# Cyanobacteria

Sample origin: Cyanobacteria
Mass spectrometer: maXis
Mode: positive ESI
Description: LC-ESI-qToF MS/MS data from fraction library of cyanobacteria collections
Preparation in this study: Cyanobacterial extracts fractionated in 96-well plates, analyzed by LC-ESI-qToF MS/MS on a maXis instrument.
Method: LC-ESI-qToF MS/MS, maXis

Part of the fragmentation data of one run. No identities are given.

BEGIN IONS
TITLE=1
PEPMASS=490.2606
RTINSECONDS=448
107.968 77
148.010 81
164.109 77
173.080 71
177.096 106
181.095 97
184.076 91
213.073 97
220.942 72
242.284 84
278.221 72
279.216 87
288.922 139
335.886 76
365.197 71
413.971 69
419.177 79
419.760 72
466.700 86
487.369 109
488.255 107
490.267 999
END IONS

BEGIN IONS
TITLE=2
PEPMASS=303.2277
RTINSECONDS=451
109.101 151
131.081 98
133.108 107
135.876 96
141.069 98
149.138 92
159.121 103
161.132 173
175.147 238
189.129 90
196.142 107
201.170 98
203.144 94
207.137 241
219.218 105
229.153 96
257.185 96
267.207 155
268.224 103
285.229 105
301.332 88
303.231 999
END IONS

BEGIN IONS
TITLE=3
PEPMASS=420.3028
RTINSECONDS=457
98.064 555
103.057 666
149.020 694
157.050 624
167.947 805
203.182 569
207.991 569
209.152 597
218.935 541
223.097 763
248.156 680
303.068 638
311.684 777
332.786 805
337.996 624
341.161 624
365.295 694
378.223 555
381.002 569
390.191 707
392.277 611
414.448 999
END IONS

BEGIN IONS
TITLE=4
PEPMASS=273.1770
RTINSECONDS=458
96.088 47
131.102 53
135.001 38
136.129 49
140.956 47
164.147 48
167.110 46
168.923 49
187.063 57
187.171 43
201.040 45
212.210 87
213.209 47
229.216 103
230.105 54
230.219 223
237.222 54
248.188 47
248.225 54
271.064 57
271.132 52
273.179 999
END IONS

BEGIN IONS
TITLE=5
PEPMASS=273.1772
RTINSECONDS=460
103.072 37
119.097 33
122.099 37
125.099 51
131.106 39
141.123 46
149.136 39
159.083 34
196.137 47
211.206 91
212.210 102
228.957 35
229.222 88
230.221 554
231.217 108
231.245 37
248.230 119
249.226 44
267.130 34
267.816 35
271.082 44
273.181 999
END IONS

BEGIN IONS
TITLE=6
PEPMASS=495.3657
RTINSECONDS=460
227.199 235
248.194 235
249.138 239
257.195 239
267.164 787
276.210 281
277.173 258
284.218 258
285.175 999
286.172 235
303.188 621
316.236 221
362.282 276
371.289 263
371.793 879
372.283 239
380.306 511
380.792 235
380.917 244
384.864 226
478.272 221
495.371 401
END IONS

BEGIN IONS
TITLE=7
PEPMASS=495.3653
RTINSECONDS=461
50.976 355
110.979 348
175.086 355
211.759 362
229.220 521
257.196 405
266.200 803
267.167 999
267.198 369
275.200 688
277.190 442
285.173 803
286.176 536
295.175 391
303.185 521
362.292 362
362.795 355
371.299 890
373.763 355
380.304 369
380.804 601
458.957 471
END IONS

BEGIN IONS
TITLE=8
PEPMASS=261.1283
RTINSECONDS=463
128.951 87
135.005 59
182.087 122
199.169 87
201.843 77
204.976 90
219.103 83
239.052 90
242.194 90
246.155 104
258.275 92
259.077 77
259.115 151
259.170 65
259.280 102
261.131 999
END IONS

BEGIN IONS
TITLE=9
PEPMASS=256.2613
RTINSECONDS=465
95.076 27
109.102 37
120.980 35
135.119 28
165.040 36
168.920 27
170.080 27
176.043 40
177.116 27
177.161 29
180.990 26
181.084 28
188.112 32
195.928 39
196.100 33
213.930 31
227.085 42
236.068 26
237.219 35
256.264 999
END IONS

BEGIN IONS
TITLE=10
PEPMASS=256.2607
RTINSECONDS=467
109.092 26
117.962 41
128.069 29
129.055 25
149.133 35
159.118 25
160.824 31
189.123 25
203.182 27
214.917 28
215.119 34
216.118 39
254.099 29
256.264 999
END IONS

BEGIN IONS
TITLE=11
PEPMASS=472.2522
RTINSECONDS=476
121.068 588
129.988 506
145.062 643
176.144 711
197.083 616
217.076 643
288.997 602
343.138 520
353.236 561
367.181 561
406.986 534
422.050 479
429.151 999
429.296 506
452.307 547
469.162 821
469.240 575
469.555 479
469.852 493
470.271 479
470.383 479
470.413 670
END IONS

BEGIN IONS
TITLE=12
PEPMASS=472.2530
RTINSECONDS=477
121.064 425
145.063 999
161.085 455
189.170 415
196.120 386
245.114 504
263.113 425
299.204 475
303.062 435
346.970 395
400.302 395
415.978 405
433.287 435
436.279 722
437.289 395
437.326 633
442.036 465
445.150 475
469.292 524
469.770 475
470.249 415
470.277 524
END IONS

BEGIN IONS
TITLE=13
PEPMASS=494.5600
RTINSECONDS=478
145.063 77
145.091 92
158.963 84
166.062 101
174.093 84
212.082 87
236.056 77
242.293 94
270.320 85
288.924 90
313.204 71
414.356 71
418.258 117
421.256 101
450.269 181
452.275 127
455.337 75
477.395 73
491.309 155
492.233 99
492.297 73
494.566 999
END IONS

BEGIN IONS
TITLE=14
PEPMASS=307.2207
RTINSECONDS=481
156.895 26
198.036 21
223.999 21
238.904 45
245.148 27
259.243 18
260.242 25
265.893 25
269.219 27
272.887 29
283.882 24
285.090 24
285.981 24
287.197 24
287.230 27
304.303 22
305.158 148
305.258 28
305.283 22
307.225 999
END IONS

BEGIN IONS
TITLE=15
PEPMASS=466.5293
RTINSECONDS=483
138.039 85
156.950 62
167.071 57
265.957 64
276.961 56
314.850 53
330.912 56
338.948 54
362.924 73
367.184 59
401.943 60
420.167 53
433.365 60
435.280 54
447.204 70
448.256 53
450.462 62
463.273 190
463.785 69
464.301 57
464.390 70
466.534 999
END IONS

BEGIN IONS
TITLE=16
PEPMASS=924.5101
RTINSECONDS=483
134.108 60
226.948 102
408.914 75
436.283 100
437.302 59
472.257 999
472.338 63
473.261 632
474.165 68
474.259 395
474.311 74
475.264 109
476.247 59
477.262 110
478.864 59
489.269 59
566.132 59
769.996 61
788.252 63
831.714 61
922.006 769
922.138 61
END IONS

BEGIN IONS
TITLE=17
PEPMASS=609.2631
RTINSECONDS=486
448.230 31
476.215 33
485.229 54
487.225 32
490.242 29
503.240 34
504.240 41
507.199 30
515.242 28
521.251 76
522.261 30
531.239 85
533.249 29
535.232 37
542.225 29
550.254 104
551.257 41
559.232 54
591.257 67
592.257 28
607.370 27
609.268 999
END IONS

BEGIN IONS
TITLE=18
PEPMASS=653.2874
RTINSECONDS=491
220.930 74
244.985 71
268.960 76
373.258 84
399.016 82
448.804 77
452.229 89
473.190 74
479.247 71
491.210 74
505.232 97
510.221 72
519.168 74
551.265 74
579.258 252
579.315 72
580.255 94
580.293 97
582.288 114
624.245 76
651.380 102
653.296 999
END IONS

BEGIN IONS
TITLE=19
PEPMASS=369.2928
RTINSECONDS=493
167.977 76
173.028 92
199.020 69
201.040 81
219.041 76
227.874 76
245.081 72
255.096 74
280.122 78
299.190 76
327.201 72
327.233 97
330.271 94
338.380 87
339.153 79
347.243 79
350.245 85
366.291 85
367.122 78
367.203 151
367.250 128
369.298 999
END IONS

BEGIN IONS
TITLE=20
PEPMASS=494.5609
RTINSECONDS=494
141.069 42
158.978 42
199.121 61
215.130 44
220.943 49
239.156 56
288.920 87
288.955 43
290.937 47
291.192 58
388.977 44
409.130 43
410.230 42
424.910 46
429.261 46
443.211 68
454.804 52
455.352 43
455.840 48
456.928 42
491.276 46
494.566 999
END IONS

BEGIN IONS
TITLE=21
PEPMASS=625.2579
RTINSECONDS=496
318.078 35
368.236 37
424.889 55
451.213 72
452.211 54
467.250 46
492.217 42
493.252 51
494.262 37
510.228 37
522.257 52
523.233 59
538.258 127
539.255 78
547.246 40
565.248 54
581.274 39
594.862 38
607.254 37
623.242 36
623.375 46
625.266 999
END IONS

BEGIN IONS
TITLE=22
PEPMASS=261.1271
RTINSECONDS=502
185.160 999
189.172 955
238.158 753
259.072 840
259.113 536
259.280 507
END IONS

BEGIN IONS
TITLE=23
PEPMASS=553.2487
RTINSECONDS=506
171.065 41
200.954 46
226.951 63
243.943 36
265.166 37
277.077 38
287.146 37
295.339 36
321.247 47
323.158 43
398.826 35
404.080 46
405.196 51
420.187 42
441.157 43
467.977 36
486.852 38
537.281 35
550.333 37
551.350 180
551.406 35
553.256 999
END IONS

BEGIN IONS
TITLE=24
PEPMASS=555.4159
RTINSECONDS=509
173.099 16
187.921 13
216.920 12
226.952 15
270.978 18
284.163 13
301.153 20
341.212 13
404.432 13
419.202 11
420.833 12
422.868 12
435.273 13
512.833 13
536.147 13
539.645 19
550.786 15
552.359 26
553.257 59
553.312 21
553.357 19
555.424 999
END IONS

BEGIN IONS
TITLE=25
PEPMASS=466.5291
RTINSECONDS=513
145.067 50
156.136 34
242.274 36
265.967 35
276.160 39
283.174 40
307.239 34
345.836 43
354.833 49
356.931 34
375.839 37
385.180 39
385.243 34
401.931 33
409.159 39
409.227 39
412.817 36
463.282 35
463.777 82
464.278 39
464.351 36
466.533 999
END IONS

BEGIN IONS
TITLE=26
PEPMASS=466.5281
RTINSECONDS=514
166.090 490
185.079 424
199.127 434
206.165 415
226.956 443
242.278 396
259.950 471
271.099 453
279.238 405
301.896 481
315.165 519
335.095 519
362.934 396
385.142 415
418.037 415
445.313 386
462.134 386
463.300 999
463.780 745
464.277 764
464.326 358
464.382 405
END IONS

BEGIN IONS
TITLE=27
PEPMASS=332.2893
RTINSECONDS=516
103.055 509
105.074 999
122.095 705
183.919 401
195.027 482
199.967 410
211.206 384
233.121 401
239.234 375
240.188 375
253.922 366
296.890 384
303.238 357
305.032 357
329.668 312
330.088 419
330.113 393
330.178 419
END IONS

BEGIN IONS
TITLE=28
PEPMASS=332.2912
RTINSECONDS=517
103.049 50
105.070 81
106.075 54
122.097 141
129.989 51
131.088 76
149.025 114
158.890 65
197.986 50
198.961 67
214.151 47
224.116 61
224.231 51
239.240 54
244.142 50
289.142 54
290.887 50
291.163 61
296.921 64
330.148 61
330.301 50
332.296 999
END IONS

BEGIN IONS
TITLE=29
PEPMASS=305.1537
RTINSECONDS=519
109.100 62
149.022 65
156.196 59
156.895 71
208.894 88
236.913 60
243.919 62
262.868 65
265.251 60
288.277 57
303.055 54
303.108 151
303.181 69
303.235 60
305.158 999
END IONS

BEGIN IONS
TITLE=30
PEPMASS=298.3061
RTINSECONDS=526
133.082 362
146.073 431
158.149 422
158.923 379
167.102 534
184.887 379
188.877 336
189.033 465
215.934 345
217.081 301
228.226 913
229.240 388
250.185 319
251.228 379
257.244 586
258.278 999
275.252 362
295.161 457
296.163 345
296.201 362
296.729 371
END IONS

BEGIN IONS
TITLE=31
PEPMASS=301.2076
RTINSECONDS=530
97.065 71
98.107 72
100.112 52
103.082 83
110.104 66
113.065 80
123.119 54
136.118 77
150.141 67
174.163 66
199.155 53
207.886 52
239.238 117
257.249 175
258.252 307
260.268 63
275.258 58
276.259 125
281.189 57
281.239 63
299.121 75
301.211 999
END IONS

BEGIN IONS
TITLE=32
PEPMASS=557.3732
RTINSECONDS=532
113.031 37
207.099 39
223.067 31
235.131 24
301.170 25
301.212 999
302.213 163
303.221 26
304.192 27
316.211 24
352.155 24
372.092 27
374.267 31
407.294 29
419.243 58
441.346 27
476.099 24
489.239 29
516.222 26
537.221 29
555.245 24
555.488 25
END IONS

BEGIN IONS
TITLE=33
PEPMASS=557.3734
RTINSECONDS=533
199.119 54
200.136 43
207.102 80
223.062 45
288.916 45
289.166 46
291.149 42
301.101 46
301.211 999
302.218 111
303.224 56
315.837 61
325.305 47
371.114 45
373.276 47
418.201 54
420.172 53
439.263 46
490.764 47
493.235 43
518.386 46
537.277 46
END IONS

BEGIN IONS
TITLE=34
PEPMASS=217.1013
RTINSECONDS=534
149.973 56
176.122 71
189.044 62
213.148 72
215.093 47
215.131 106
217.105 999
END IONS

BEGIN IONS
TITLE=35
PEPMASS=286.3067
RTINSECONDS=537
63.050 78
109.106 94
116.068 66
133.101 85
144.983 65
201.201 68
216.150 66
220.930 227
220.965 101
247.921 82
267.898 77
268.204 71
268.300 75
269.202 71
284.308 80
286.310 999
END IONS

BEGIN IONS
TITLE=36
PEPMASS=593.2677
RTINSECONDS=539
184.896 106
273.121 95
309.122 82
358.927 80
359.168 84
421.241 269
447.217 114
456.836 85
461.237 80
462.234 84
476.280 111
477.264 80
523.300 102
523.348 82
533.252 360
534.255 315
535.253 104
535.293 141
565.280 174
566.294 84
578.235 101
593.276 999
END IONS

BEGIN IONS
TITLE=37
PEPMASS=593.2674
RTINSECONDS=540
264.124 69
294.939 69
309.325 78
413.085 77
458.999 75
461.222 103
465.265 69
486.818 78
491.235 86
494.268 70
508.431 66
522.302 120
524.294 67
533.257 338
534.255 164
550.104 66
559.825 78
565.266 97
567.308 160
568.295 105
591.390 69
593.273 999
END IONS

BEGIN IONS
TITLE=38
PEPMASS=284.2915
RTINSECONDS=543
93.071 115
107.087 87
111.113 60
127.110 69
133.087 65
139.117 76
143.104 82
144.139 69
154.132 69
158.114 71
165.159 85
177.157 88
179.175 66
199.206 69
207.215 90
213.178 69
228.226 65
238.072 76
247.249 71
265.253 240
268.296 68
284.295 999
END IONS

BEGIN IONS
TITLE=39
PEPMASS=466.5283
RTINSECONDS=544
129.986 18
197.975 18
202.041 18
226.960 23
237.082 19
240.272 24
242.285 22
265.975 22
289.362 20
311.857 18
328.190 21
351.846 20
354.184 23
369.977 17
378.436 18
404.109 18
432.323 18
450.244 22
463.299 48
463.777 40
464.784 21
466.534 999
END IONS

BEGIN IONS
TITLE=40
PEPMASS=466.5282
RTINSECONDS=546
109.100 16
125.130 22
162.081 14
195.130 22
232.138 19
241.272 14
242.280 20
256.293 21
265.956 17
270.317 14
283.178 18
309.994 19
330.900 18
330.943 18
333.208 17
343.200 17
386.283 18
398.978 14
399.208 18
463.275 40
463.780 22
466.534 999
END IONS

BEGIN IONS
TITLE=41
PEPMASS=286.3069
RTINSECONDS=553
103.049 62
111.121 75
144.139 44
162.905 68
217.096 69
220.938 75
243.890 71
244.170 73
268.220 89
268.296 78
284.291 370
284.336 108
286.310 999
END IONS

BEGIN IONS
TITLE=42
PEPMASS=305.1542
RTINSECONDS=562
78.025 75
107.937 52
172.097 52
181.952 53
183.854 74
235.866 71
260.890 58
262.925 62
285.224 48
285.274 62
288.019 62
294.102 70
299.893 66
303.105 121
303.139 149
303.290 70
305.157 999
END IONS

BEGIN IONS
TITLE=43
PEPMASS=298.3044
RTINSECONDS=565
192.191 79
193.061 97
232.926 113
238.255 97
256.265 999
256.312 77
257.064 77
257.266 368
258.273 91
274.275 87
278.971 97
279.144 73
298.304 176
END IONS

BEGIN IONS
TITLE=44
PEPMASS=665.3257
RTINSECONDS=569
226.952 91
261.131 46
353.257 40
362.925 48
446.219 41
473.238 40
487.246 49
561.282 141
563.267 43
573.287 79
575.299 108
576.300 49
589.278 236
590.014 42
590.276 114
591.290 190
597.816 45
597.884 41
601.281 49
636.870 49
648.329 43
665.332 999
END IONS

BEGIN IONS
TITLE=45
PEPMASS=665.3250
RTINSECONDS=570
214.101 91
251.158 87
305.174 87
307.182 91
356.142 95
473.226 147
477.240 89
486.267 105
559.249 89
561.284 298
563.271 101
575.303 151
587.913 97
589.281 521
590.281 352
591.297 333
592.304 166
596.260 87
662.399 126
663.324 147
663.472 124
665.331 999
END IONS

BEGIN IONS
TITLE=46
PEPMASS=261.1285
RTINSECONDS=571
259.081 119
259.285 54
261.131 999
END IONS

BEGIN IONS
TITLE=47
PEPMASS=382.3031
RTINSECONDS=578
134.999 88
171.078 96
222.141 97
358.301 67
365.352 65
373.217 101
380.241 67
382.307 999
END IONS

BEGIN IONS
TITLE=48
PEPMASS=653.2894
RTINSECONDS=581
134.022 108
136.011 90
226.956 146
403.280 91
407.237 102
450.291 90
451.211 145
465.234 139
465.427 102
492.212 238
503.240 210
507.300 93
521.279 108
550.286 146
551.261 132
565.284 108
576.317 88
593.273 126
620.400 91
635.277 252
650.407 97
653.296 999
END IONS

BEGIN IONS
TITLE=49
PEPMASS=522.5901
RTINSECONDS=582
129.988 455
223.097 594
235.133 518
251.966 518
270.315 544
271.324 544
283.100 493
320.878 417
385.196 455
388.847 784
421.191 619
456.852 518
485.785 531
488.820 506
502.454 443
519.172 582
519.249 480
520.581 999
END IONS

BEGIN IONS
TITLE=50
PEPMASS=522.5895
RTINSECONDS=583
144.084 31
177.113 24
226.950 42
238.901 24
270.319 47
289.913 30
313.316 23
320.879 35
388.847 22
391.855 23
404.916 26
424.161 23
442.328 30
464.526 26
479.735 23
485.789 29
513.413 23
520.225 22
520.321 27
520.438 24
520.584 69
522.597 999
END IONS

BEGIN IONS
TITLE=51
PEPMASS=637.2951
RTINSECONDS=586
158.961 101
226.953 171
227.955 48
362.924 151
421.241 70
430.914 146
475.209 50
476.248 51
485.233 79
499.208 47
500.215 59
503.244 102
550.291 63
559.271 318
560.270 135
587.262 125
588.265 47
589.266 44
619.285 101
620.295 81
635.448 45
637.299 999
END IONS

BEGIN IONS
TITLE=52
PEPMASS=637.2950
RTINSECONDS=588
226.952 48
362.927 49
421.239 19
430.915 25
473.230 32
500.219 25
503.238 42
517.226 19
531.238 31
531.277 21
549.284 36
559.269 191
560.270 86
561.281 22
578.286 22
587.264 50
588.269 24
589.271 17
605.275 20
619.289 76
620.293 39
637.304 999
END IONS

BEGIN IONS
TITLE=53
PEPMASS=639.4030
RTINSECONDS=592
134.968 73
158.972 97
202.080 72
240.271 72
252.889 91
279.207 70
294.942 127
298.029 77
332.952 84
333.948 82
360.874 73
397.416 75
498.914 84
522.264 72
559.268 107
572.883 93
619.309 95
621.286 75
636.901 86
637.291 256
637.386 91
639.406 999
END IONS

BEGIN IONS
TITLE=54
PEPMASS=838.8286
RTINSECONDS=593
158.964 124
226.951 967
362.928 434
379.911 151
424.897 106
430.917 693
431.921 197
498.903 206
537.907 145
566.891 999
634.879 330
635.894 121
673.876 124
702.863 535
703.863 153
704.859 111
741.897 111
770.834 158
771.477 216
771.840 111
773.492 146
835.549 150
END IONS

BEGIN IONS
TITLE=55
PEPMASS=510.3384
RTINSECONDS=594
137.134 74
190.906 89
255.727 88
265.951 89
293.121 71
306.889 71
333.186 80
350.362 79
361.159 77
363.795 76
373.712 89
403.945 72
426.160 80
471.104 82
490.530 80
500.865 97
505.390 77
507.327 299
507.807 191
507.868 96
508.325 284
508.584 999
END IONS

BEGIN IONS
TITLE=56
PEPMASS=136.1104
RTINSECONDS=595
85.981 50
106.063 67
107.072 54
107.092 54
108.076 62
115.965 50
116.970 50
120.080 108
121.087 190
122.088 59
134.067 58
134.094 51
136.113 999
END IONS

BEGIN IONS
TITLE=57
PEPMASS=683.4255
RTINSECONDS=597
158.961 121
172.979 85
209.046 79
227.954 111
244.102 89
280.200 81
298.920 83
364.927 94
367.089 81
391.195 98
414.283 83
430.917 81
441.292 79
481.215 96
513.243 96
607.450 121
640.861 89
656.560 98
679.430 98
681.347 87
681.472 183
683.433 999
END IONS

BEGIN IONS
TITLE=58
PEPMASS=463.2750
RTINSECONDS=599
127.040 573
177.114 655
228.990 590
243.947 655
256.964 770
294.960 999
329.185 999
329.235 590
337.182 770
377.183 590
392.431 917
393.208 524
402.950 606
419.275 720
461.287 590
461.351 606
END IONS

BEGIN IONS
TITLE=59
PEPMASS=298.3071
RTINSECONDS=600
123.117 52
155.091 78
174.208 52
228.039 78
228.954 62
230.891 55
240.231 60
283.174 52
296.172 75
298.311 999
END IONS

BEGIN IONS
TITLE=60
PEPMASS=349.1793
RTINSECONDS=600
105.075 80
172.892 68
208.965 90
327.097 72
347.222 80
347.403 125
349.181 999
END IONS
